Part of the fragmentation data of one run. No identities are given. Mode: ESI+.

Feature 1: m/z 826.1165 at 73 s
146.0589 3
188.0705 29
189.0739 5
203.0528 22
204.0579 2
205.0973 13
206.1032 3
249.0589 2
622.0291 100
623.0311 14
624.0358 5
644.0123 8
645.0091 2

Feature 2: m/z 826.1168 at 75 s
146.0590 3
188.0708 35
189.0740 3
203.0528 20
205.0960 11
249.0622 2
622.0288 100
623.0333 15
644.0141 12

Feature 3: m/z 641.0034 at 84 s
135.0027 41
518.0013 30
602.0227 100
622.0345 30

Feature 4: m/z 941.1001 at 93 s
320.0786 100
321.0824 17
322.0767 9
622.0286 3
644.0100 40
645.0184 5
646.0134 3

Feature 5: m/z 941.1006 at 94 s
320.0800 100
321.0806 14
322.0773 7
644.0145 40
645.0193 4

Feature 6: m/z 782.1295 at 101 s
144.0807 100
145.0840 12
161.1056 20
540.0135 6
622.0294 29
644.0012 10
645.0120 6

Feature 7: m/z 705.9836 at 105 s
90.9765 6
602.0220 18
622.0347 17
644.0110 100
645.0150 24
685.9844 6
705.9823 39

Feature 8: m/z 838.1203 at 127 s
144.0806 25
217.0981 21
218.0998 3
261.0588 3
621.9573 5
622.0285 100
623.0270 18
624.0301 6

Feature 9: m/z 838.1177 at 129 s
135.0036 3
144.0802 22
215.0491 3
217.0967 21
622.0278 100
623.0377 17
644.0113 4

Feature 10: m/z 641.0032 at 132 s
582.0357 27
602.0193 100

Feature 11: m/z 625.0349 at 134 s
393.9722 2
455.9869 2
475.9930 3
477.9896 5
540.0058 12
558.0162 3
622.0289 100
623.0321 19

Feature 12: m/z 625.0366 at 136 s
393.9720 2
455.9879 2
475.9944 2
477.9899 4
540.0066 12
558.0170 4
622.0289 100
623.0323 17

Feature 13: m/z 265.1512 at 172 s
72.0809 2
98.9762 4
105.0701 2
117.0339 27
118.0360 2
119.0882 4
120.0830 2
129.0717 2
131.0853 3
134.0353 3
143.0848 2
145.0286 94
146.0314 8
149.0601 18
166.0833 2
175.0756 2
177.0548 100
178.0580 8
189.1282 2

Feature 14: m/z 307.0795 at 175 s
114.1033 5
117.0313 7
145.0278 46
149.0603 10
177.0551 100
178.0612 5
305.1698 6

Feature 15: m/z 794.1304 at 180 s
144.0809 100
145.0837 9
173.1069 92
174.1085 12
622.0287 41
623.0237 4
644.0073 6
705.9785 6

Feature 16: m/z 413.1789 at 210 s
84.0825 5
147.0438 4
227.0305 4
251.1188 5
411.1599 7
411.1917 10
413.1772 100

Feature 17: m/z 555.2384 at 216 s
177.0550 9
183.1467 9
203.0518 5
211.1440 14
245.1148 12
363.0808 6
375.1809 8
553.2700 5
555.2404 100

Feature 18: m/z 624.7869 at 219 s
393.9713 3
455.9875 2
475.9937 2
477.9897 4
540.0066 11
558.0167 4
622.0292 100
623.0327 18

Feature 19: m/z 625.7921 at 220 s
85.0296 2
127.0389 3
145.0493 3
331.9557 3
393.9730 5
415.9730 3
455.9901 2
475.9922 5
477.9902 5
478.9911 3
535.7607 49
536.2620 28
536.7649 14
537.2660 3
540.0058 11
541.0079 10
558.0158 4
559.0196 4
592.3848 3
616.7866 81
617.2883 55
617.7900 23
618.2928 6
622.0291 55
623.0324 100
624.0345 18

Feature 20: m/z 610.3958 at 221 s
85.0275 4
145.0504 4
289.0720 3
430.3342 16
431.3388 7
592.3837 100
593.3881 34
594.3939 11

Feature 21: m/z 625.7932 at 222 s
287.0548 4
331.9533 3
393.9716 4
413.9772 2
455.9901 3
456.9894 2
475.9931 3
477.9934 6
478.9925 3
535.7643 5
536.2629 3
540.0057 12
541.0096 11
542.0067 2
558.0163 4
559.0232 3
616.7875 8
617.2889 5
622.0291 61
623.0317 100
624.0353 19

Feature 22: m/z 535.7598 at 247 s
112.0758 6
414.3378 2
527.7635 100
528.2648 50
528.7659 17
529.2690 5

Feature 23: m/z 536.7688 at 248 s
84.0812 2
112.0758 11
414.3362 2
461.7425 2
527.7637 100
528.2651 63
528.7656 23
529.2680 4

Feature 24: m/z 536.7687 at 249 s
84.0811 2
112.0767 6
414.3368 2
457.2063 2
527.7631 100
528.2661 58
528.7659 19
529.2687 5

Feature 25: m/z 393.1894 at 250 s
99.0427 3
131.0013 4
373.2001 3
391.2094 9
393.1897 100

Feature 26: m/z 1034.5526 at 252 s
1034.3267 4
1034.5503 100

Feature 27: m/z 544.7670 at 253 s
81.0348 3
121.0663 3
128.0694 2
145.0501 4
147.1177 3
161.1324 15
255.2135 4
430.3318 4
448.3465 2
457.2067 51
457.7079 22
458.2079 11
458.7122 2
469.7478 2
479.1399 2
512.2426 4
512.7424 4
526.7499 3
535.7603 100
536.2631 79
536.7619 27
537.2657 7
544.7672 9

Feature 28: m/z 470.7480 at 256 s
85.0297 3
98.0958 4
107.0862 2
119.0837 2
127.0385 2
140.1077 13
141.1138 3
145.0507 2
162.1285 38
163.1278 4
166.1238 3
291.0752 2
347.0963 5
391.1864 6
391.6902 3
396.3225 2
414.3381 2
432.3516 4
452.7353 8
453.2338 7
453.7347 2
461.7427 91
462.2429 53
462.7449 16
463.2453 3
467.1357 4
470.7477 100

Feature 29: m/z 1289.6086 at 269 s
145.0501 6
163.0615 6
190.1638 4
423.3647 5
424.3638 5
507.1320 10
1289.6115 100

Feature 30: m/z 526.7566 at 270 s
136.0768 4
140.0687 5
412.3183 5
445.7277 7
460.7366 5
526.7554 100

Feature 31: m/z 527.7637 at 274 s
70.0659 2
85.0296 2
107.0864 1
124.1148 3
126.1297 4
133.1023 2
145.0504 3
147.1143 1
148.1226 1
157.0992 2
159.1164 4
165.0902 1
253.1936 4
255.2126 1
329.0818 2
331.2213 1
358.0398 1
415.3390 2
447.2439 1
456.2005 11
456.6966 4
461.7430 3
462.7473 1
479.1372 3
518.7594 11
519.2564 12
519.7659 4
527.7628 100

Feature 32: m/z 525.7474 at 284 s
177.0108 2
251.0869 2
301.1817 1
410.3120 4
444.7275 2
457.2072 2
459.7330 5
460.2268 4
479.1346 1
525.7479 100

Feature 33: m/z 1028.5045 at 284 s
135.0062 4
226.9465 5
1028.5048 100

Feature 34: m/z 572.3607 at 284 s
64.9779 4
184.0769 5
572.3594 100

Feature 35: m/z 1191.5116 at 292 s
135.0020 5
226.9493 4
347.0970 4
381.0717 3
539.0933 22
540.0904 6
644.0172 3
1145.5035 100
1146.5096 62
1147.5114 21
1148.4359 3
1148.5199 6
1149.4984 6
1151.5314 5
1152.5205 6
1153.5574 3
1163.5046 18
1164.5085 8
1165.5298 4

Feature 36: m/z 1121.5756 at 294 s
85.0290 6
127.0369 6
137.1336 5
141.0184 19
145.0503 28
159.0264 5
163.0611 37
193.1600 8
201.1637 5
203.1791 16
204.1858 6
219.1759 7
261.2185 6
321.0778 9
365.3246 6
383.3352 5
405.3524 14
406.3546 12
423.3652 100
424.3665 32
441.3753 23
442.3770 8
581.3836 9
582.3985 5
599.3928 12
600.3957 9
603.4246 14
604.4279 5

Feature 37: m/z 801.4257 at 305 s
270.9796 5
799.4078 82
801.4227 100

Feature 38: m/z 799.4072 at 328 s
90.9762 2
181.0830 2
327.1671 1
509.1530 2
799.4082 100

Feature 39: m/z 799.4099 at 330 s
135.0100 5
226.9531 4
644.0049 5
799.4066 100

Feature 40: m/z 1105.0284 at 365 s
85.0282 4
127.0363 10
145.0500 27
163.0589 7
217.1937 6
347.1062 4
405.3545 4
423.0809 3
423.3618 37
424.3683 8
443.1047 3
461.1398 5
490.2310 12
490.7331 7
523.1271 100
524.1326 15
525.1263 3
539.0894 6
541.1486 4
562.2501 6
740.2918 5
740.8013 4
798.4395 4
960.4916 4
979.4563 19
980.4590 8
981.4650 6
1033.5188 5

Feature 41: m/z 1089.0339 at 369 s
101.0218 8
127.0387 20
129.0538 8
145.0489 50
147.0635 9
163.0608 23
203.1778 7
217.1964 11
405.3527 28
423.3642 87
424.3662 36
425.3800 8
445.1346 9
489.1290 7
491.2453 6
507.1302 100
508.1372 12
581.3859 8
599.3925 9
605.2584 7
799.3903 7
963.4651 12

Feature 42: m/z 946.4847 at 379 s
187.1443 4
299.0770 2
343.0630 3
361.0762 35
362.0836 4
441.3694 2
607.3894 3
946.4891 100

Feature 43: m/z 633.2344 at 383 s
317.1798 6
397.1643 4
437.1848 7
453.1686 44
454.1730 13
471.1811 100
472.1850 23
473.1753 5
633.2340 6

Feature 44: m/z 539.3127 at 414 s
86.0975 8
104.1063 32
135.0055 5
146.9840 17
337.2720 20
338.2783 4
483.2477 100
484.2520 17
537.3006 11

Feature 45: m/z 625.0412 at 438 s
393.9707 2
455.9885 2
475.9942 2
477.9899 4
540.0064 11
558.0170 3
622.0287 100
623.0321 18

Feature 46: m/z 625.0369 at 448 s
393.9707 3
455.9884 3
475.9930 2
477.9904 4
540.0060 12
558.0170 4
622.0286 100
623.0320 18

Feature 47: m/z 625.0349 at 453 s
393.9721 2
475.9933 2
477.9897 4
540.0065 11
558.0160 4
622.0286 100
623.0322 16

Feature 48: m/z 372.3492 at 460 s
109.1034 6
247.9295 5
283.2637 100
284.2658 26
372.3464 10

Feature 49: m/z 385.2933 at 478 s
324.3241 13
385.2915 100

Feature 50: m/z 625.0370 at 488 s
393.9709 2
455.9878 2
475.9945 2
477.9893 4
540.0061 11
558.0157 4
622.0284 100
623.0319 18

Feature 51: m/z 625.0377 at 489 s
393.9712 3
455.9881 3
475.9952 2
477.9896 4
540.0065 12
558.0165 4
622.0289 100
623.0317 17

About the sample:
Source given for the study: food metagenome
Instrument: maXis
Study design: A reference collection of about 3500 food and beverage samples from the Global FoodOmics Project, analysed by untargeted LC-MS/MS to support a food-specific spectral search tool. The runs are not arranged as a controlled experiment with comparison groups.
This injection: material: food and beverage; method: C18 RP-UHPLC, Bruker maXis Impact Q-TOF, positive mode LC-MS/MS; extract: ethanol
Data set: Global Foodomics dataset 3500
Keywords: food
